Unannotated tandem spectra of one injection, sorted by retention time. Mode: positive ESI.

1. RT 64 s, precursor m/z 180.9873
idx	peak_mz	INTENSITY
1	100.075	0.08
2	101.002	1.00
3	101.079	0.10
4	104.982	0.08
5	123.992	0.08
6	124.984	0.09
7	125.084	0.08
8	134.094	0.09
9	139.963	0.10
10	140.008	0.20
11	141.931	0.08
12	141.958	0.19
13	143.987	0.09
14	144.988	0.11
15	153.993	0.09
16	155.129	0.09
17	157.965	0.08
18	159.970	0.09
19	162.969	0.17
20	164.963	0.09
21	166.120	0.10
22	176.977	0.08

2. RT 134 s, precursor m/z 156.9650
idx	peak_mz	INTENSITY
1	97.993	0.30
2	100.999	0.10
3	103.013	0.08
4	106.961	0.27
5	106.997	1.00
6	113.961	0.23
7	115.966	0.33
8	116.003	0.72
9	116.975	0.14
10	117.004	0.21
11	119.998	0.08
12	124.971	0.32
13	125.004	0.11
14	133.976	0.33
15	134.977	0.29
16	137.001	0.43
17	137.999	0.13
18	138.999	0.08
19	146.004	0.86
20	147.002	0.15
21	152.983	0.09
22	155.000	0.09

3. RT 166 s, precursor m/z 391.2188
idx	peak_mz	INTENSITY
1	125.131	0.57
2	154.060	0.43
3	157.113	0.38
4	161.092	0.79
5	183.033	0.41
6	184.952	0.39
7	193.083	0.67
8	209.084	0.40
9	236.991	0.45
10	237.166	0.47
11	260.163	0.39
12	264.125	0.42
13	265.131	0.39
14	272.128	0.38
15	297.911	0.39
16	313.021	0.47
17	316.071	0.39
18	319.153	0.42
19	345.176	0.39
20	347.203	0.47
21	375.203	0.55
22	389.191	1.00

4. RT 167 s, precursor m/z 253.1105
idx	peak_mz	INTENSITY
1	141.053	0.28
2	178.008	0.26
3	181.013	0.30
4	182.062	0.27
5	185.104	0.27
6	186.078	0.31
7	190.096	0.52
8	193.083	1.00
9	193.121	0.30
10	194.074	0.28
11	196.094	0.78
12	204.096	0.46
13	205.092	0.26
14	212.994	0.28
15	213.089	0.45
16	214.094	0.26
17	222.097	0.46
18	227.052	0.26
19	229.023	0.29
20	231.105	0.31
21	244.106	0.51
22	251.120	0.55

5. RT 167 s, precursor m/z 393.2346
idx	peak_mz	INTENSITY
1	147.077	0.16
2	155.101	0.14
3	162.097	0.14
4	175.147	0.15
5	195.059	0.16
6	195.101	0.22
7	197.115	0.15
8	207.175	0.17
9	210.113	0.14
10	221.978	0.16
11	227.060	0.18
12	245.131	0.14
13	251.053	0.14
14	281.052	0.17
15	315.194	0.18
16	317.093	0.15
17	317.209	0.18
18	327.154	0.16
19	333.163	0.24
20	365.209	0.15
21	377.229	0.14
22	391.210	1.00

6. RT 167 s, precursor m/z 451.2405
idx	peak_mz	INTENSITY
1	109.098	0.48
2	137.056	0.45
3	143.079	0.47
4	149.090	0.47
5	150.042	0.47
6	196.128	0.55
7	199.108	0.45
8	209.160	0.53
9	239.083	0.45
10	253.101	0.52
11	255.113	0.49
12	269.093	0.49
13	331.140	0.48
14	351.234	0.55
15	372.099	0.55
16	373.199	0.86
17	375.210	0.49
18	391.193	0.53
19	407.203	0.46
20	416.180	0.48
21	437.233	0.46
22	449.215	1.00

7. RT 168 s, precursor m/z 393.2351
idx	peak_mz	INTENSITY
1	139.039	0.11
2	178.080	0.10
3	189.090	0.11
4	196.055	0.12
5	198.210	0.09
6	239.061	0.10
7	299.199	0.14
8	305.044	0.10
9	315.191	0.12
10	316.234	0.10
11	317.084	0.11
12	333.202	0.13
13	338.164	0.10
14	351.118	0.10
15	358.201	0.11
16	373.197	0.12
17	374.203	0.12
18	375.212	0.15
19	376.214	0.11
20	390.159	0.10
21	391.175	0.35
22	391.208	1.00

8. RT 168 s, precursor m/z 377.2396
idx	peak_mz	INTENSITY
1	137.091	0.17
2	153.093	0.15
3	173.089	0.17
4	173.132	0.17
5	184.077	0.14
6	195.078	0.17
7	209.114	0.15
8	226.089	0.17
9	265.105	0.16
10	265.137	0.16
11	280.098	0.15
12	289.175	0.24
13	290.143	0.15
14	308.132	0.15
15	333.139	0.17
16	336.146	0.14
17	343.183	0.16
18	352.652	0.16
19	353.064	0.15
20	359.225	0.17
21	375.181	0.43
22	375.211	1.00

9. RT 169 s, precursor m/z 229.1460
idx	peak_mz	INTENSITY
1	142.133	0.43
2	143.004	0.44
3	151.056	0.49
4	159.026	0.44
5	168.076	0.52
6	179.050	0.46
7	182.108	0.59
8	183.063	0.45
9	183.103	0.45
10	188.073	0.51
11	188.221	0.45
12	189.079	0.57
13	195.112	0.51
14	197.099	1.00
15	198.967	0.57
16	203.025	0.45
17	206.111	0.67
18	207.075	0.51
19	207.843	0.53
20	209.981	0.54
21	213.123	0.47
22	219.088	0.58

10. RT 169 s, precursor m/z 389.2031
idx	peak_mz	INTENSITY
1	115.039	0.58
2	133.107	0.61
3	135.113	0.83
4	143.088	0.59
5	147.078	0.73
6	171.124	0.62
7	175.118	0.56
8	193.081	0.75
9	197.121	0.69
10	209.053	0.82
11	217.089	0.69
12	229.113	0.75
13	290.150	1.00
14	295.160	0.59
15	298.200	0.56
16	301.211	0.90
17	318.212	0.74
18	339.156	0.56
19	370.201	0.98
20	373.180	0.73
21	374.198	0.80
22	375.214	0.94

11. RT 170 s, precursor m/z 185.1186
idx	peak_mz	INTENSITY
1	97.969	0.51
2	101.950	0.55
3	105.035	0.57
4	109.067	0.54
5	117.018	0.49
6	120.963	0.59
7	123.058	0.49
8	127.087	0.51
9	134.032	0.56
10	135.979	0.51
11	141.072	0.57
12	141.956	1.00
13	143.081	0.57
14	144.047	0.50
15	147.097	0.52
16	152.028	0.50
17	154.062	0.51
18	163.107	0.53
19	168.993	0.78
20	171.035	0.60
21	174.981	0.52
22	182.995	0.93

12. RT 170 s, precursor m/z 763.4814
idx	peak_mz	INTENSITY
1	335.216	0.04
2	375.208	0.07
3	377.228	0.06
4	378.241	0.04
5	391.204	0.26
6	392.203	0.06
7	393.148	0.08
8	393.223	1.00
9	394.227	0.24
10	395.127	0.04
11	395.234	0.12
12	396.238	0.05
13	397.143	0.06
14	397.245	0.03
15	407.202	0.06
16	409.215	0.12
17	410.219	0.04
18	411.229	0.04
19	413.137	0.03
20	423.193	0.04
21	425.203	0.04
22	451.229	0.04

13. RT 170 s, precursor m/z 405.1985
idx	peak_mz	INTENSITY
1	113.062	0.74
2	129.013	0.65
3	135.080	0.68
4	195.078	0.66
5	197.137	1.00
6	220.114	0.71
7	223.133	0.85
8	248.098	0.75
9	263.128	0.93
10	300.213	0.64
11	301.214	0.67
12	308.110	0.62
13	328.165	0.77
14	333.106	0.72
15	346.090	0.62
16	368.105	0.76
17	372.168	0.62
18	375.177	0.91
19	388.196	0.82
20	390.212	0.68
21	391.219	0.79
22	403.209	0.97

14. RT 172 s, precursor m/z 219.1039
idx	peak_mz	INTENSITY
1	119.096	0.47
2	131.037	0.54
3	133.109	0.61
4	152.055	0.47
5	159.017	0.52
6	160.043	0.52
7	161.978	0.51
8	166.048	0.51
9	172.130	0.45
10	177.053	0.55
11	177.093	0.48
12	178.925	0.46
13	183.060	0.46
14	185.868	0.48
15	188.092	1.00
16	189.057	0.45
17	197.087	0.48
18	199.099	0.47
19	203.116	0.45
20	205.060	0.70
21	207.086	0.55
22	213.095	0.48

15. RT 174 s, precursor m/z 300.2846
idx	peak_mz	INTENSITY
1	147.083	0.53
2	147.116	0.44
3	157.099	0.97
4	161.095	0.62
5	171.113	0.60
6	182.057	0.42
7	185.130	0.57
8	187.152	0.92
9	189.125	0.50
10	195.115	0.64
11	199.147	0.58
12	203.139	0.53
13	211.145	0.71
14	212.089	0.44
15	221.131	0.47
16	234.093	0.47
17	241.155	0.61
18	243.079	0.51
19	246.163	0.51
20	274.121	0.47
21	281.193	0.47
22	283.203	1.00

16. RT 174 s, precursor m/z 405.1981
idx	peak_mz	INTENSITY
1	100.053	0.22
2	128.063	0.23
3	133.097	0.28
4	163.109	0.24
5	183.111	0.29
6	185.111	0.48
7	213.127	0.33
8	219.058	0.24
9	264.133	0.26
10	265.108	0.23
11	271.170	0.23
12	298.179	0.30
13	319.136	0.24
14	343.187	0.31
15	345.173	0.25
16	351.215	0.25
17	359.177	0.27
18	359.221	0.40
19	387.179	0.30
20	388.202	0.44
21	389.193	0.30
22	403.174	1.00

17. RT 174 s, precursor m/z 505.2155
idx	peak_mz	INTENSITY
1	111.042	0.13
2	193.079	0.16
3	215.063	0.71
4	216.064	0.18
5	245.100	0.14
6	246.148	0.13
7	275.085	1.00
8	299.290	0.12
9	316.068	0.13
10	387.164	0.13
11	388.191	0.13
12	393.180	0.13
13	396.732	0.13
14	415.161	0.14
15	447.200	0.15
16	479.729	0.12
17	482.199	0.12
18	487.318	0.13
19	489.232	0.14
20	491.219	0.13
21	503.181	0.17
22	503.223	0.17

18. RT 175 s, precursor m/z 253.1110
idx	peak_mz	INTENSITY
1	77.939	0.03
2	109.102	0.04
3	141.062	0.03
4	157.048	0.03
5	161.032	0.03
6	171.119	0.03
7	178.040	0.03
8	180.110	0.04
9	183.057	0.03
10	183.114	0.04
11	193.082	1.00
12	194.083	0.06
13	197.112	0.05
14	203.056	0.04
15	204.073	0.04
16	205.094	0.06
17	207.135	0.05
18	212.062	0.03
19	219.097	0.09
20	225.097	0.04
21	228.081	0.04
22	251.126	0.09

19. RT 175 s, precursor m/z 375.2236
idx	peak_mz	INTENSITY
1	127.112	0.26
2	141.053	0.31
3	177.087	0.28
4	217.130	0.30
5	228.141	0.24
6	257.164	0.25
7	271.091	0.24
8	281.200	0.32
9	288.163	0.35
10	293.141	0.24
11	296.131	0.29
12	313.185	0.28
13	317.174	0.25
14	317.214	0.38
15	319.680	0.24
16	341.181	0.30
17	341.210	0.52
18	343.196	0.38
19	357.202	0.67
20	359.217	0.66
21	364.217	0.30
22	373.197	1.00

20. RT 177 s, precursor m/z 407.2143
idx	peak_mz	INTENSITY
1	109.100	0.14
2	137.056	0.18
3	147.114	0.19
4	161.058	0.14
5	175.114	0.13
6	202.096	0.12
7	209.130	0.15
8	235.093	0.14
9	328.188	0.20
10	329.171	0.19
11	331.152	0.12
12	331.189	0.22
13	333.128	0.13
14	347.104	0.16
15	359.216	0.19
16	361.158	0.16
17	375.172	0.14
18	376.178	0.22
19	391.201	0.31
20	405.144	0.18
21	405.188	1.00
22	405.255	0.39

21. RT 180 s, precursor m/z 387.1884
idx	peak_mz	INTENSITY
1	108.911	0.54
2	109.104	0.78
3	133.099	0.86
4	140.106	0.60
5	141.041	0.60
6	145.102	0.59
7	167.071	0.58
8	168.081	0.58
9	197.127	0.55
10	201.059	0.57
11	213.164	0.57
12	276.118	0.55
13	285.221	0.70
14	289.136	0.90
15	296.161	0.63
16	328.234	0.54
17	357.165	0.62
18	364.182	0.59
19	371.189	0.87
20	385.128	0.66
21	385.156	0.65
22	385.203	1.00

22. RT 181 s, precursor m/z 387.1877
idx	peak_mz	INTENSITY
1	123.045	0.31
2	142.076	0.33
3	158.108	0.36
4	177.053	0.32
5	189.087	0.32
6	231.100	0.34
7	252.098	0.31
8	280.150	0.36
9	289.138	0.38
10	301.097	0.32
11	302.158	0.32
12	317.220	0.32
13	318.233	0.32
14	331.106	0.32
15	335.657	0.36
16	354.149	0.34
17	357.162	1.00
18	359.184	0.36
19	371.179	0.36
20	373.188	0.37
21	385.195	0.56
22	385.228	0.47

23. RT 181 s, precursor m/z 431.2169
idx	peak_mz	INTENSITY
1	95.083	0.83
2	109.099	0.83
3	121.066	0.56
4	133.099	0.71
5	143.080	0.55
6	177.090	0.72
7	223.112	0.63
8	223.175	0.59
9	231.140	0.60
10	244.110	0.57
11	245.109	0.79
12	307.125	0.67
13	309.205	0.74
14	323.205	0.58
15	334.213	1.00
16	351.142	0.60
17	357.198	0.80
18	361.231	0.58
19	373.186	0.61
20	373.232	0.59
21	402.133	0.67
22	420.744	0.59

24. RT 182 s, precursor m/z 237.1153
idx	peak_mz	INTENSITY
1	109.066	0.33
2	121.099	0.22
3	125.098	0.25
4	133.096	0.41
5	137.057	0.33
6	154.046	0.37
7	177.088	1.00
8	182.078	0.22
9	184.081	0.26
10	188.096	0.23
11	191.033	0.24
12	191.105	0.23
13	193.015	0.26
14	195.086	0.24
15	196.075	0.23
16	196.093	0.22
17	207.092	0.22
18	209.042	0.24
19	211.066	0.22
20	221.092	0.23
21	227.117	0.28
22	235.127	0.39

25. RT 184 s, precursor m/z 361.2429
idx	peak_mz	INTENSITY
1	91.055	0.09
2	107.082	0.09
3	109.098	0.12
4	130.992	0.09
5	168.083	0.10
6	169.094	0.10
7	173.129	0.10
8	181.057	0.10
9	211.027	0.10
10	258.109	0.11
11	273.222	0.10
12	299.193	0.11
13	309.146	0.10
14	329.104	0.09
15	335.676	0.09
16	342.692	0.10
17	343.224	0.10
18	349.736	0.11
19	355.679	0.10
20	359.140	0.14
21	359.182	0.24
22	359.218	1.00

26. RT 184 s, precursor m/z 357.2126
idx	peak_mz	INTENSITY
1	109.115	0.48
2	110.106	0.48
3	163.112	1.00
4	175.004	0.57
5	179.115	0.45
6	185.129	0.54
7	202.135	0.46
8	225.133	0.48
9	233.089	0.47
10	235.026	0.46
11	235.136	0.45
12	241.111	0.60
13	267.215	0.50
14	269.116	0.47
15	290.145	0.61
16	297.184	0.70
17	301.211	0.56
18	312.149	0.54
19	320.140	0.48
20	340.158	0.46
21	347.673	0.48
22	355.180	0.87

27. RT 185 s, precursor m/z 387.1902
idx	peak_mz	INTENSITY
1	109.097	0.49
2	143.055	0.27
3	193.076	0.29
4	279.166	0.27
5	289.140	0.37
6	291.192	0.34
7	293.131	0.30
8	295.155	0.43
9	301.077	0.28
10	302.172	0.30
11	305.148	0.28
12	307.137	0.29
13	327.154	0.57
14	329.143	0.41
15	333.177	0.29
16	345.201	0.70
17	355.189	0.31
18	357.107	0.28
19	357.166	1.00
20	370.212	0.36
21	371.178	0.42
22	385.193	0.30

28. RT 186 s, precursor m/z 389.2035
idx	peak_mz	INTENSITY
1	161.128	0.25
2	225.136	0.21
3	247.119	0.20
4	251.176	0.23
5	273.150	0.25
6	297.147	0.20
7	315.154	0.19
8	325.701	0.17
9	327.156	0.25
10	329.170	0.43
11	339.172	0.21
12	341.180	0.21
13	345.198	0.32
14	346.209	0.18
15	357.166	0.47
16	358.163	0.18
17	359.180	0.43
18	360.178	0.27
19	363.138	0.23
20	371.181	0.24
21	373.189	0.25
22	387.175	1.00

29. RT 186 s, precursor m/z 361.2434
idx	peak_mz	INTENSITY
1	84.864	0.05
2	95.083	0.05
3	109.101	0.09
4	143.083	0.10
5	145.021	0.06
6	159.093	0.05
7	173.080	0.07
8	181.023	0.06
9	195.112	0.07
10	209.130	0.05
11	214.087	0.05
12	245.128	0.06
13	255.143	0.06
14	283.206	0.09
15	289.226	0.06
16	299.200	0.06
17	309.171	0.05
18	343.228	0.07
19	346.213	0.12
20	359.146	0.09
21	359.183	0.17
22	359.217	1.00

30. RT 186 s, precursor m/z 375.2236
idx	peak_mz	INTENSITY
1	109.062	0.08
2	109.101	0.13
3	127.110	0.07
4	131.084	0.10
5	145.066	0.08
6	161.093	0.09
7	203.103	0.08
8	207.092	0.09
9	217.115	0.07
10	249.144	0.08
11	263.125	0.10
12	271.169	0.09
13	288.167	0.24
14	317.177	0.08
15	341.204	0.09
16	343.187	0.30
17	344.184	0.10
18	345.201	0.12
19	357.203	0.32
20	359.204	0.10
21	372.180	0.09
22	373.199	1.00

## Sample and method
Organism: Cyanobacteria
MS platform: maXis
Preparation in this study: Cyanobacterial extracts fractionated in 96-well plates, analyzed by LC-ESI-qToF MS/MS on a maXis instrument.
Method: LC-ESI-qToF MS/MS, maXis
Dataset: Cyanobacteria
